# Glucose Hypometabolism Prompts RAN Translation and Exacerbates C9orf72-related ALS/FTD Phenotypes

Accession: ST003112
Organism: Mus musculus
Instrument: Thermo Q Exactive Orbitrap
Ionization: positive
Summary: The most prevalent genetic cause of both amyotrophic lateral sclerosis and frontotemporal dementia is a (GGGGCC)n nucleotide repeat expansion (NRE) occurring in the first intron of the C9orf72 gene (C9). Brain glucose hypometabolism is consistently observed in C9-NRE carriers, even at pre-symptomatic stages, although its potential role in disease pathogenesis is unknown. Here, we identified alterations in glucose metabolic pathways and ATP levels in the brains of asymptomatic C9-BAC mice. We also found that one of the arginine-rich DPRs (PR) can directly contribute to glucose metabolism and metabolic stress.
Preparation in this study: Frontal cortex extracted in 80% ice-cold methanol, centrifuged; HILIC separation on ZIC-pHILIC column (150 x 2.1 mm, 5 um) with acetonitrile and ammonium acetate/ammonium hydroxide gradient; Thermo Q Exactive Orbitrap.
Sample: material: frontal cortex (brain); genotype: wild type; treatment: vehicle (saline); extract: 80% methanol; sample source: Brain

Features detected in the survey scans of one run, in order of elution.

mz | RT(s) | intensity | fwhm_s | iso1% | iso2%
187.107 | 178 | 2.4e4 | 65 | - | -
248.169 | 179 | 3.0e5 | 11 | - | -
294.241 | 179 | 7.9e4 | 47 | 21 | -
234.184 | 181 | 4.3e4 | 37 | - | -
217.106 | 181 | 4.2e4 | 32 | - | -
206.139 | 181 | 2.8e4 | 14 | - | -
218.189 | 181 | 2.7e4 | 39 | - | -
292.226 | 181 | 2.3e4 | 59 | - | -
163.125 | 182 | 2.0e4 | 56 | - | -
142.097 | 182 | 1.8e4 | 24 | - | -
155.117 | 187 | 3.5e5 | 32 | 9 | -
152.081 | 187 | 2.9e4 | 140 | - | -
299.099 | 189 | 3.8e4 | 29 | - | -
231.169 | 190 | 3.4e4 | 26 | - | -
89.071 | 191 | 1.9e4 | 127 | - | -
261.188 | 191 | 1.8e4 | 25 | - | -
206.190 | 194 | 3.3e5 | 36 | 15 | -
140.070 | 194 | 3.1e4 | 108 | - | -
260.184 | 197 | 1.1e5 | 51 | - | -
298.095 | 198 | 2.8e5 | 30 | - | -
680.477 | 199 | 2.1e4 | 117 | - | -
172.111 | 200 | 2.1e4 | 41 | - | -
276.025 | 200 | 1.8e4 | 15 | - | -
220.169 | 202 | 9.3e4 | 37 | - | -
127.061 | 202 | 2.7e4 | 74 | - | -
174.184 | 202 | 2.2e4 | 31 | - | -
165.136 | 202 | 2.2e4 | 73 | - | -
228.122 | 202 | 1.8e4 | 82 | - | -
184.060 | 203 | 2.4e5 | 19 | - | -
159.112 | 203 | 1.1e5 | 33 | - | -
233.914 | 203 | 2.2e4 | 60 | - | -
97.076 | 204 | 3.0e5 | 11 | - | -
120.065 | 204 | 1.2e5 | 11 | - | -
199.990 | 204 | 2.6e4 | 14 | - | -
140.143 | 204 | 2.4e4 | 44 | - | -
159.099 | 204 | 1.8e4 | 147 | - | -
131.117 | 205 | 3.6e4 | 36 | - | -
166.049 | 205 | 3.2e4 | 16 | - | -
112.039 | 207 | 2.7e4 | 31 | - | -
211.118 | 207 | 2.5e4 | 27 | - | -
393.296 | 207 | 2.5e4 | 115 | - | -
321.165 | 207 | 2.4e4 | 151 | - | -
134.059 | 207 | 2.3e4 | 164 | - | -
133.063 | 207 | 2.2e4 | 71 | - | -
202.107 | 207 | 2.0e4 | 86 | - | -
420.330 | 207 | 1.9e4 | 156 | - | -
132.055 | 207 | 1.9e4 | 126 | - | -
79.041 | 208 | 5.7e4 | 14 | - | -
79.021 | 208 | 3.2e4 | 19 | - | -
185.063 | 208 | 2.4e4 | 18 | - | -
248.176 | 208 | 2.4e4 | 23 | - | -
147.055 | 208 | 2.3e4 | 77 | - | -
537.164 | 208 | 2.3e4 | 161 | - | -
611.182 | 208 | 1.8e4 | 154 | - | -
97.076 | 209 | 3.2e5 | 9 | 7 | -
134.044 | 209 | 2.3e4 | 159 | - | -
204.174 | 209 | 2.0e4 | 42 | - | -
82.041 | 209 | 1.8e4 | 34 | - | -
123.063 | 210 | 6.2e4 | 15 | - | -
230.247 | 210 | 5.4e4 | 43 | - | -
109.076 | 210 | 3.4e4 | 166 | - | -
193.177 | 210 | 1.9e4 | 23 | - | -
123.050 | 212 | 3.2e5 | 19 | - | -
206.991 | 212 | 4.7e4 | 131 | - | -
328.221 | 212 | 2.4e4 | 54 | - | -
160.096 | 212 | 2.2e4 | 59 | - | -
236.200 | 213 | 1.8e5 | 38 | 16 | -
144.065 | 213 | 1.5e5 | 26 | - | -
119.060 | 213 | 1.3e5 | 18 | - | -
234.161 | 213 | 4.5e4 | 36 | - | -
125.055 | 213 | 2.8e4 | 15 | - | -
191.163 | 213 | 2.3e4 | 117 | - | -
241.203 | 213 | 1.8e4 | 33 | - | -
192.174 | 214 | 1.2e5 | 31 | - | -
144.174 | 214 | 8.9e4 | 23 | - | -
142.086 | 214 | 7.2e4 | 66 | - | -
241.154 | 214 | 1.8e4 | 10 | - | -
280.226 | 215 | 2.8e5 | 51 | - | -
177.065 | 215 | 1.3e5 | 18 | - | -
157.097 | 215 | 5.0e4 | 38 | - | -
185.091 | 215 | 4.2e4 | 40 | - | -
158.190 | 215 | 3.2e4 | 47 | - | -
115.050 | 215 | 2.6e4 | 40 | - | -
108.044 | 215 | 1.9e4 | 32 | - | -
383.216 | 215 | 1.9e4 | 36 | - | -
394.351 | 215 | 1.8e4 | 158 | - | -
154.049 | 217 | 1.5e5 | 20 | 11 | -
278.210 | 217 | 4.7e4 | 85 | - | -
194.190 | 217 | 2.6e4 | 28 | - | -
136.039 | 217 | 2.5e4 | 24 | - | -
438.377 | 217 | 2.2e4 | 93 | - | -
366.915 | 218 | 1.8e4 | 108 | - | -
175.047 | 221 | 6.2e4 | 20 | - | -
281.229 | 221 | 4.6e4 | 54 | - | -
127.061 | 221 | 2.4e4 | 11 | - | -
287.060 | 221 | 2.3e4 | 14 | - | -
148.993 | 221 | 1.8e4 | 87 | - | -
235.118 | 221 | 1.8e4 | 23 | - | -
264.195 | 222 | 3.5e4 | 57 | - | -
212.200 | 222 | 3.2e4 | 118 | - | -
98.060 | 222 | 2.0e4 | 107 | - | -
150.058 | 223 | 9.7e4 | 19 | - | -
150.077 | 223 | 5.4e4 | 20 | - | -
206.153 | 223 | 5.1e4 | 36 | - | -
191.081 | 223 | 2.9e4 | 15 | - | -
150.127 | 225 | 4.7e4 | 29 | - | -
167.092 | 226 | 3.0e5 | 22 | 8 | -
137.070 | 226 | 7.3e4 | 32 | - | -
147.076 | 227 | 1.9e5 | 20 | - | -
154.097 | 227 | 3.3e4 | 24 | - | -
162.112 | 227 | 2.6e4 | 32 | - | -
200.236 | 227 | 2.1e4 | 39 | - | -
126.074 | 227 | 2.1e4 | 163 | - | -
127.086 | 229 | 2.3e5 | 23 | - | -
188.164 | 229 | 2.0e4 | 28 | - | -
133.076 | 230 | 5.1e4 | 30 | - | -
143.117 | 230 | 4.7e4 | 32 | - | -
169.057 | 230 | 2.7e4 | 20 | - | -
106.049 | 230 | 2.5e4 | 158 | - | -
132.065 | 230 | 2.3e4 | 165 | - | -
141.102 | 231 | 2.3e5 | 34 | - | -
170.092 | 231 | 1.6e5 | 30 | - | -
178.158 | 231 | 1.2e5 | 31 | 16 | -
224.127 | 231 | 3.9e4 | 49 | - | -
288.190 | 231 | 2.1e4 | 26 | - | -
142.105 | 237 | 1.9e4 | 30 | - | -
134.071 | 238 | 3.7e4 | 29 | - | -
188.091 | 238 | 2.5e4 | 26 | - | -
211.126 | 240 | 3.9e4 | 108 | - | -
354.283 | 240 | 2.1e4 | 152 | - | -
152.106 | 240 | 1.9e4 | 49 | - | -
193.108 | 242 | 2.6e4 | 22 | - | -
202.216 | 244 | 9.3e4 | 34 | 11 | -
80.037 | 244 | 1.8e4 | 130 | - | -
266.210 | 245 | 3.1e5 | 40 | 16 | -
192.138 | 245 | 5.3e4 | 23 | - | -
296.221 | 246 | 2.4e4 | 54 | - | -
118.122 | 248 | 1.1e5 | 19 | - | -
140.081 | 248 | 7.8e4 | 19 | - | -
256.132 | 248 | 6.1e4 | 34 | - | -
218.153 | 248 | 2.0e4 | 78 | - | -
246.242 | 252 | 2.4e4 | 73 | - | -
245.149 | 252 | 2.1e4 | 31 | - | -
188.143 | 253 | 2.8e4 | 38 | - | -
138.127 | 253 | 2.3e4 | 35 | - | -
141.003 | 253 | 2.0e4 | 16 | - | -
170.081 | 255 | 7.2e4 | 18 | - | -
167.100 | 256 | 1.9e4 | 89 | - | -
136.112 | 257 | 1.0e5 | 38 | 12 | -
151.061 | 257 | 1.8e4 | 108 | - | -
157.169 | 259 | 2.1e4 | 29 | - | -
164.143 | 260 | 2.1e5 | 33 | 15 | -
191.121 | 260 | 3.4e4 | 31 | - | -
174.148 | 262 | 7.5e4 | 23 | - | -
217.154 | 262 | 2.9e4 | 38 | - | -
128.081 | 262 | 2.0e4 | 86 | - | -
252.195 | 263 | 1.5e5 | 41 | 17 | -
247.172 | 263 | 1.2e5 | 35 | - | -
149.070 | 263 | 7.2e4 | 37 | - | -
75.055 | 263 | 1.8e4 | 18 | - | -
139.017 | 266 | 2.2e4 | 112 | - | -
329.214 | 267 | 4.1e4 | 26 | - | -
252.108 | 268 | 1.8e5 | 22 | - | -
295.164 | 268 | 2.1e4 | 41 | - | -
162.127 | 271 | 4.9e4 | 30 | - | -
238.115 | 271 | 3.2e4 | 18 | - | -
214.122 | 271 | 1.8e4 | 33 | - | -
328.210 | 272 | 2.2e5 | 27 | - | -
178.122 | 272 | 2.0e5 | 22 | 13 | -
167.081 | 272 | 7.3e4 | 42 | - | -
130.153 | 272 | 3.5e4 | 16 | - | -
216.133 | 272 | 3.5e4 | 20 | - | -
121.050 | 272 | 1.8e4 | 14 | - | -
253.111 | 272 | 1.8e4 | 22 | - | -
191.081 | 274 | 2.1e4 | 35 | - | -
130.153 | 275 | 5.4e4 | 11 | - | -
145.097 | 276 | 1.3e5 | 18 | - | -
142.086 | 276 | 6.3e4 | 24 | - | -
208.990 | 276 | 3.4e4 | 164 | - | -
200.139 | 276 | 2.1e4 | 16 | - | -
273.045 | 276 | 1.9e4 | 15 | - | -
116.070 | 278 | 2.5e5 | 20 | 5 | 5
166.122 | 278 | 2.7e4 | 24 | - | -
213.113 | 278 | 2.1e4 | 138 | - | -
167.078 | 279 | 8.2e4 | 14 | - | -
176.143 | 279 | 2.7e4 | 54 | - | -
203.150 | 279 | 2.4e4 | 14 | - | -
130.165 | 282 | 2.2e4 | 22 | - | -
162.008 | 283 | 3.4e4 | 61 | - | -
266.138 | 283 | 3.2e4 | 19 | - | -
156.998 | 283 | 3.0e4 | 15 | - | -
121.064 | 283 | 1.9e4 | 37 | - | -
445.159 | 283 | 1.8e4 | 26 | - | -
231.123 | 283 | 1.8e4 | 96 | - | -
118.122 | 285 | 1.6e5 | 16 | - | -
244.153 | 285 | 6.7e4 | 18 | - | -
88.112 | 285 | 2.3e4 | 158 | - | -
162.058 | 285 | 1.8e4 | 11 | - | -
211.115 | 285 | 1.8e4 | 25 | - | -
194.153 | 286 | 2.0e5 | 28 | 14 | -
